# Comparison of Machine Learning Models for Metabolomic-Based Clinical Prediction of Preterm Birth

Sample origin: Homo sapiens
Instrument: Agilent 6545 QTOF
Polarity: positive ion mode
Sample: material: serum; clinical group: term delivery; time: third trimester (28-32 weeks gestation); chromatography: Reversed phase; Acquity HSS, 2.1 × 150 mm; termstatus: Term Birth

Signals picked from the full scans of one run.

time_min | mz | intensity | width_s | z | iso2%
0.67 | 140.961 | 1.1e3 | 3 | - | -
0.67 | 68.495 | 7.6e2 | 3 | - | -
0.74 | 157.083 | 2.1e3 | 32 | - | -
0.74 | 126.999 | 1.6e3 | 4 | - | -
0.74 | 168.025 | 1.1e3 | 3 | - | -
0.75 | 82.013 | 1.1e3 | 3 | - | -
0.76 | 91.014 | 5.7e3 | 4 | 1 | 14
0.76 | 73.532 | 2.9e3 | 4 | - | -
0.76 | 68.982 | 2.1e3 | 3 | - | -
0.76 | 66.018 | 2.0e3 | 4 | - | -
0.76 | 149.953 | 1.3e3 | 3 | - | -
0.76 | 223.988 | 1.2e3 | 4 | - | -
0.76 | 198.940 | 8.2e2 | 4 | - | -
0.77 | 130.086 | 2.6e3 | 3 | - | -
0.77 | 133.097 | 1.4e3 | 2 | - | -
0.77 | 116.070 | 1.2e3 | 3 | - | -
0.77 | 309.164 | 8.0e2 | 2 | - | -
0.77 | 146.165 | 1.2e3 | 6 | - | -
0.78 | 310.186 | 9.9e2 | 2 | - | -
0.78 | 272.943 | 2.2e3 | 2 | - | -
0.78 | 204.957 | 1.8e3 | 2 | - | -
0.78 | 288.920 | 1.1e3 | 2 | - | -
0.78 | 220.933 | 1.0e3 | 2 | - | -
0.79 | 169.095 | 1.2e3 | 4 | - | -
0.79 | 408.917 | 1.1e3 | 2 | - | -
0.79 | 340.930 | 9.5e2 | 2 | - | -
0.79 | 189.159 | 3.3e3 | 4 | - | -
0.79 | 156.076 | 2.2e3 | 5 | - | -
0.80 | 327.049 | 1.5e3 | 4 | - | -
0.80 | 608.873 | 9.4e2 | 3 | - | -
0.80 | 287.069 | 1.5e3 | 3 | - | -
0.81 | 191.076 | 4.2e3 | 4 | - | -
0.81 | 676.859 | 9.3e2 | 3 | - | -
0.83 | 974.810 | 3.8e3 | 3 | 1 | -
0.83 | 378.898 | 2.4e3 | 3 | - | -
0.83 | 668.868 | 2.2e3 | 3 | - | -
0.83 | 736.855 | 2.1e3 | 2 | - | -
0.83 | 804.841 | 1.6e3 | 2 | - | -
0.83 | 600.880 | 1.3e3 | 3 | - | -
0.83 | 872.829 | 1.1e3 | 2 | - | -
